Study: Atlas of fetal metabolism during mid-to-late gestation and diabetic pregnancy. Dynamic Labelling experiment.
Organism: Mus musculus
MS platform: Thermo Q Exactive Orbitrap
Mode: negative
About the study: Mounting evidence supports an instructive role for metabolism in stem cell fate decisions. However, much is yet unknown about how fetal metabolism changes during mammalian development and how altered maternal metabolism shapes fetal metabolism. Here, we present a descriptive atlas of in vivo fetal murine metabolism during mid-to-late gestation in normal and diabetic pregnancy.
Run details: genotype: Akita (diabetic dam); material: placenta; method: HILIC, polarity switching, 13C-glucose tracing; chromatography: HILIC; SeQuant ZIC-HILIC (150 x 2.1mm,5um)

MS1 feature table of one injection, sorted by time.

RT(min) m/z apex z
7.84 150.0328 1.0e5 -
7.84 140.9766 6.6e4 -
7.84 171.0396 6.5e4 -
7.84 525.0537 5.9e4 -
7.84 571.0798 5.0e4 -
7.84 445.9732 4.4e4 -
7.84 530.1035 4.1e4 -
7.84 169.0104 3.6e4 -
7.84 174.9533 3.3e4 -
7.84 459.9885 2.9e4 -
7.84 230.0211 2.4e4 -
7.84 215.0456 2.2e4 -
7.84 615.0438 1.9e4 -
7.84 258.9202 1.9e4 -
7.84 134.9717 1.8e4 -
7.84 171.9591 1.8e4 -
7.84 164.0102 1.7e4 -
7.84 220.9350 1.6e4 -
7.84 94.0284 1.3e4 -
7.84 167.0524 1.2e4 -
7.90 116.0451 2.0e5 -
7.90 216.1342 1.9e5 -
7.90 73.0281 1.4e5 -
7.90 337.0544 1.0e5 -
7.90 115.0490 7.2e4 -
7.90 345.0091 7.1e4 -
7.90 173.9561 6.3e4 -
7.90 138.0272 5.6e4 -
7.90 155.9455 4.7e4 -
7.90 294.0485 4.4e4 -
7.90 246.1449 4.1e4 -
7.90 648.1971 3.4e4 -
7.90 348.1396 3.1e4 -
7.90 302.0847 2.9e4 -
7.90 184.9666 1.9e4 -
7.90 224.0817 1.5e4 -
7.90 233.9231 1.4e4 -
7.95 190.0166 1.4e5 -
7.95 120.9793 1.2e5 -
7.95 192.0167 1.1e5 -
7.95 232.9235 9.6e4 -
7.95 278.0330 8.7e4 -
7.95 272.0022 7.4e4 -
7.95 426.1603 7.2e4 -
7.95 171.9993 5.9e4 -
7.95 293.9841 5.2e4 -
7.95 130.0607 4.6e4 -
7.95 329.0292 2.9e4 -
7.95 226.9953 2.6e4 -
7.95 198.9990 2.1e4 -
7.95 425.1285 1.9e4 -
7.95 216.0875 1.6e4 -
7.95 125.0594 1.2e4 -
8.01 282.0377 1.2e5 -
8.01 377.0842 1.2e5 -
8.01 644.0276 1.2e5 -
8.01 258.0376 1.2e5 -
8.01 253.0490 1.1e5 -
8.01 672.0177 8.4e4 -
8.01 666.0099 7.2e4 -
8.01 341.1076 6.9e4 -
8.01 194.9046 6.4e4 -
8.01 611.0881 6.2e4 -
8.01 208.9334 5.8e4 -
8.01 243.0475 4.6e4 -
8.01 343.1234 4.4e4 -
8.01 122.0233 4.3e4 -
8.01 455.1526 4.1e4 -
8.01 151.5192 3.2e4 -
8.01 215.0661 2.9e4 -
8.01 210.9304 2.4e4 -
8.01 396.0789 2.3e4 -
8.01 383.1182 1.8e4 -
8.01 156.1016 1.7e4 -
8.07 243.0265 1.9e5 -
8.07 290.0873 1.8e5 -
8.07 635.1198 9.9e4 -
8.07 427.0406 9.4e4 -
8.07 221.0655 8.6e4 -
8.07 305.5425 6.9e4 -
8.07 606.0205 6.8e4 -
8.07 250.0063 5.2e4 -
8.07 379.0810 4.1e4 -
8.07 313.0432 3.5e4 -
8.07 194.0374 2.7e4 -
8.07 147.0230 2.6e4 -
8.07 177.0393 2.0e4 -
8.07 306.0660 1.9e4 -
8.07 186.1122 1.7e4 -
8.12 769.0731 1.4e5 -
8.12 791.0548 1.1e5 -
8.12 396.1131 8.7e4 -
8.12 267.9572 8.4e4 -
8.12 239.0333 8.1e4 -
8.12 324.9443 5.9e4 -
8.12 246.9670 5.9e4 -
8.12 202.0709 5.7e4 -
8.12 80.0103 3.9e4 -
8.12 217.9591 3.3e4 -
8.12 283.9309 3.1e4 -
8.12 404.9593 2.5e4 -
8.12 323.0766 2.4e4 -
8.12 160.0237 2.0e4 -
8.12 241.2162 2.0e4 -
8.12 404.1028 2.0e4 -
8.12 199.0964 2.0e4 -
8.12 297.2425 1.9e4 -
8.12 136.0390 1.4e4 -
8.12 199.1327 1.4e4 -
8.18 466.0121 1.9e5 -
8.18 198.0524 1.2e5 -
8.18 589.0211 1.1e5 -
8.18 201.9850 1.0e5 -
8.18 346.9753 8.6e4 -
8.18 210.9855 8.3e4 -
8.18 140.0701 6.2e4 -
8.18 337.0765 6.2e4 -
8.18 201.0505 6.0e4 -
8.18 607.0317 5.5e4 -
8.18 487.9942 5.0e4 -
8.18 306.9880 4.9e4 -
8.18 270.9674 4.7e4 -
8.18 281.9517 4.6e4 -
8.18 481.9860 4.1e4 -
8.18 279.9150 3.8e4 -
8.18 362.9494 3.7e4 -
8.18 240.0172 3.4e4 -
8.18 296.9645 3.3e4 -
8.18 331.0706 3.1e4 -
8.18 197.9692 2.9e4 -
8.18 324.9937 2.8e4 -
8.18 329.0541 2.4e4 -
8.18 392.0119 2.3e4 -
8.18 313.0030 2.1e4 -
8.18 215.0549 1.9e4 -
8.24 444.0302 1.5e5 -
8.24 180.0029 1.3e5 -
8.24 263.9412 1.3e5 -
8.24 351.0983 1.3e5 -
8.24 340.9962 1.1e5 -
8.24 140.0044 1.1e5 -
8.24 241.9590 1.0e5 -
8.24 318.9855 9.9e4 -
8.24 140.0158 9.5e4 -
8.24 246.0721 8.8e4 -
8.24 177.9663 7.7e4 -
8.24 141.0075 6.2e4 -
8.24 231.0262 5.8e4 -
8.24 290.9667 5.7e4 -
8.24 355.9320 5.5e4 -
8.24 78.9551 5.0e4 -
8.24 103.0022 4.0e4 -
8.24 123.9006 4.0e4 -
8.24 373.9423 3.6e4 -
8.24 188.0339 3.1e4 -
8.24 228.0614 3.0e4 -
8.24 399.0448 2.8e4 -
8.24 148.0422 2.7e4 -
8.24 323.0608 2.6e4 -
8.24 463.9763 2.5e4 -
8.24 485.9861 2.3e4 -
8.29 291.0825 2.0e5 -
8.29 400.9882 1.7e5 -
8.29 422.9702 1.5e5 -
8.29 105.0178 8.6e4 -
8.29 439.0838 7.4e4 -
8.29 279.9438 6.1e4 -
8.29 275.9436 5.3e4 -
8.29 221.0590 5.1e4 -
8.29 496.1163 3.8e4 -
8.29 302.0637 2.8e4 -
8.29 163.0234 2.7e4 -
8.29 261.0065 2.5e4 -
8.29 384.9651 2.3e4 -
8.35 140.9159 1.7e5 -
8.35 266.0873 1.4e5 -
8.35 357.9462 1.3e5 -
8.35 297.9544 1.2e5 -
8.35 232.0207 7.6e4 -
8.35 622.0671 7.1e4 -
8.35 520.9465 6.0e4 -
8.35 138.9786 5.6e4 -
8.35 326.9876 4.6e4 -
8.35 361.9177 3.2e4 -
8.35 399.9022 2.8e4 -
8.35 444.9523 2.6e4 -
8.40 379.9280 1.2e5 -
8.40 303.9334 5.3e4 -
8.40 273.1560 4.6e4 -
8.40 455.9227 2.9e4 -
8.40 395.9018 2.6e4 -
8.40 401.9098 2.6e4 -
8.40 377.9204 2.3e4 -
8.40 439.8945 2.1e4 -
8.40 343.9259 1.9e4 -
8.45 133.0076 1.7e5 -
8.45 133.0179 1.7e5 -
8.45 118.0122 1.1e5 -
8.45 308.9909 1.0e5 -
8.45 274.0245 9.9e4 -
